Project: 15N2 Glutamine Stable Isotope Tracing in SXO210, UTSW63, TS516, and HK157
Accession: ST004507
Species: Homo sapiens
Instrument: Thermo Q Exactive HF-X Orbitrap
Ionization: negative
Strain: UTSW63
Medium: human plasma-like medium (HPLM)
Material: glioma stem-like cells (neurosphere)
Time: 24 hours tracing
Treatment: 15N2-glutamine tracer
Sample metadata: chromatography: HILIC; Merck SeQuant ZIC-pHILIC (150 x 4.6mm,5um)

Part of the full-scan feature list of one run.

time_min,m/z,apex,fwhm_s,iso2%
2.04,163.076,2.6e5,6,-
2.04,121.999,1.6e5,168,-
2.04,190.062,7.1e4,12,-
2.04,181.063,7.1e4,5,-
2.04,299.197,7.0e4,5,-
2.04,187.134,5.9e4,8,-
2.04,79.957,5.8e4,10,-
2.04,116.962,5.0e4,12,-
2.04,280.931,3.9e4,16,-
2.04,294.179,3.4e4,6,-
2.06,217.026,4.8e5,24,-
2.06,157.087,2.0e5,9,-
2.06,348.148,1.6e5,8,-
2.06,155.009,1.0e5,14,-
2.06,185.056,6.3e4,20,-
2.06,183.102,6.3e4,13,-
2.06,139.076,5.9e4,6,-
2.06,186.077,5.4e4,17,-
2.06,176.994,5.1e4,20,-
2.06,135.045,5.1e4,30,-
2.06,203.056,5.0e4,10,-
2.06,152.994,5.0e4,10,-
2.06,110.024,4.7e4,27,-
2.06,225.007,4.7e4,10,-
2.06,199.097,4.3e4,8,-
2.06,250.039,4.3e4,5,-
2.06,886.553,3.7e4,10,-
2.08,211.965,1.8e5,6,-
2.08,291.108,1.2e5,6,-
2.08,87.020,1.1e5,90,-
2.08,422.327,9.8e4,46,-
2.08,176.010,7.8e4,65,-
2.08,240.101,6.1e4,6,-
2.08,621.304,5.8e4,10,-
2.08,136.045,5.3e4,30,-
2.08,269.248,5.2e4,24,-
2.08,135.916,5.1e4,9,-
2.08,199.026,5.0e4,23,-
2.08,198.965,4.2e4,19,-
2.08,127.076,3.7e4,8,-
2.08,76.971,3.6e4,17,-
2.10,578.253,8.9e4,15,-
2.10,137.996,8.4e4,38,-
2.10,137.012,4.9e4,103,-
2.10,174.963,3.2e4,9,-
2.12,156.991,6.7e5,9,-
2.12,224.021,5.2e5,259,-
2.12,171.012,4.4e5,28,-
2.12,121.040,1.7e5,7,-
2.12,288.121,1.5e5,44,-
2.12,173.118,3.4e4,7,-
2.14,98.025,2.1e5,152,-
2.14,296.006,6.7e4,27,-
2.14,95.986,6.0e4,22,-
2.14,134.036,3.8e4,14,-
2.14,840.576,3.6e4,24,-
2.16,72.009,1.8e5,28,-
2.16,199.951,1.2e5,13,-
2.16,134.996,9.8e4,10,-
2.16,349.022,6.2e4,38,-
2.16,159.031,5.5e4,9,-
2.16,157.050,5.3e4,28,-
2.16,169.087,3.5e4,16,-
2.16,119.994,3.2e4,8,-
2.18,207.944,4.1e4,28,-
2.18,117.955,3.9e4,14,-
2.20,330.919,3.4e4,12,-
2.22,288.623,5.4e4,17,-
2.22,213.186,5.4e4,10,-
2.22,89.043,5.0e4,75,-
2.22,384.986,4.3e4,10,-
2.22,124.040,4.0e4,27,-
2.24,220.944,5.8e4,23,-
2.24,150.989,4.9e4,22,-
2.24,385.110,4.6e4,47,-
2.24,170.910,3.9e4,12,-
2.24,212.031,3.4e4,12,-
2.26,166.016,5.6e4,15,-
2.26,212.874,3.9e4,22,-
2.26,119.001,3.5e4,6,-
2.28,116.959,5.9e4,100,-
2.28,174.964,4.2e4,9,-
2.28,162.982,3.6e4,24,-
2.28,146.024,3.3e4,27,-
2.28,205.022,3.2e4,8,-
2.29,320.901,3.8e4,14,-
2.29,303.027,3.7e4,17,-
2.31,134.047,1.4e5,56,-
2.31,169.031,8.4e4,23,-
2.31,141.048,3.8e4,26,-
2.33,212.016,1.6e5,23,-
2.33,172.015,5.3e4,26,-
2.33,384.831,4.5e4,99,-
2.33,110.036,3.7e4,19,-
2.33,99.045,3.7e4,19,-
2.33,140.971,3.6e4,15,-
2.33,90.010,3.4e4,9,-
2.35,174.963,3.8e4,16,-
2.35,115.003,3.6e4,15,-
2.35,744.555,3.5e4,30,-
2.35,752.560,3.3e4,26,-
2.35,123.020,3.3e4,12,-
2.37,202.907,5.2e4,91,-
2.37,164.984,3.9e4,53,-
2.37,152.010,3.6e4,17,-
2.37,135.974,3.6e4,17,-
2.37,209.010,3.2e4,8,-
2.39,164.035,7.2e4,30,-
2.39,120.038,5.1e4,79,-
2.39,124.991,4.0e4,26,-
2.39,180.007,3.8e4,13,-
2.39,235.011,3.5e4,15,-
2.41,113.952,4.5e4,35,-
2.41,163.076,4.4e4,17,-
2.41,198.965,4.4e4,17,-
2.41,141.013,3.9e4,27,-
2.41,198.014,3.8e4,8,-
2.41,243.016,3.5e4,33,-
2.41,238.900,3.5e4,29,-
2.43,173.963,1.2e5,97,-
2.43,160.935,6.3e4,39,-
2.43,145.050,4.1e4,41,-
2.43,168.999,3.6e4,25,-
2.45,110.940,4.7e4,24,-
2.45,74.025,4.1e4,34,-
2.45,252.035,3.4e4,8,-
2.47,100.961,3.0e5,12,-
2.47,101.080,4.9e4,22,-
2.47,135.974,4.0e4,20,-
2.47,385.114,3.9e4,20,-
2.47,179.024,3.6e4,26,-
2.47,271.105,3.6e4,5,-
2.47,108.020,3.5e4,7,-
2.47,742.539,3.2e4,9,-
2.49,577.250,3.0e5,40,-
2.49,134.007,1.4e5,19,-
2.49,200.912,1.1e5,114,-
2.49,212.027,1.1e5,48,-
2.49,196.900,7.0e4,86,-
2.49,198.965,5.1e4,9,-
2.49,94.005,4.0e4,41,-
2.49,112.004,3.9e4,32,-
2.49,377.037,3.5e4,31,-
2.51,211.965,1.8e5,21,-
2.51,139.007,1.0e5,18,-
2.51,168.949,7.8e4,21,-
2.51,101.042,4.9e4,13,-
2.51,184.964,4.8e4,9,-
2.51,165.007,4.8e4,42,-
2.51,135.916,4.0e4,9,-
2.51,187.513,3.9e4,14,-
2.51,203.021,3.7e4,14,-
2.51,162.960,3.7e4,12,-
2.51,384.834,3.5e4,9,-
2.51,249.077,3.5e4,9,-
2.51,305.215,3.5e4,11,-
2.51,143.021,3.5e4,7,-
2.51,181.009,3.3e4,14,-
2.55,174.964,6.0e4,15,-
2.55,150.002,5.1e4,9,-
2.57,188.939,5.0e4,91,-
2.57,99.045,3.8e4,25,-
2.57,141.047,3.8e4,36,-
2.59,73.041,7.3e4,50,-
2.59,101.079,5.4e4,28,-
2.59,599.232,3.8e4,23,-
2.59,117.955,3.7e4,14,-
2.59,156.994,3.4e4,11,-
2.59,130.051,3.3e4,7,-
2.59,255.088,3.3e4,21,-
2.61,150.947,7.5e4,81,-
2.61,239.059,5.6e4,100,-
2.61,125.035,4.4e4,27,-
2.61,241.083,3.3e4,21,-
2.63,114.936,2.8e5,69,-
2.63,160.015,2.0e5,28,-
2.63,116.962,5.7e4,58,-
2.63,80.012,5.3e4,9,-
2.63,225.008,4.7e4,29,-
2.63,141.937,4.2e4,42,-
2.63,269.212,3.3e4,12,-
2.64,271.105,3.9e4,5,-
2.64,118.969,3.6e4,16,-
2.64,241.885,3.4e4,18,-
2.66,109.006,1.3e5,13,-
2.66,223.031,5.5e4,49,-
2.66,133.991,5.5e4,13,-
2.68,156.907,3.2e4,14,-
2.70,94.998,1.6e5,6,-
2.70,212.015,1.4e5,65,-
2.70,110.940,4.0e4,20,-
2.72,212.078,1.8e5,8,-
2.72,121.004,1.8e5,89,-
2.72,78.967,5.3e4,27,-
2.72,160.969,5.0e4,78,-
2.72,164.049,4.6e4,26,-
2.72,137.918,3.9e4,44,-
2.72,149.905,3.8e4,11,-
2.72,109.040,3.5e4,20,-
2.74,204.913,1.5e5,90,-
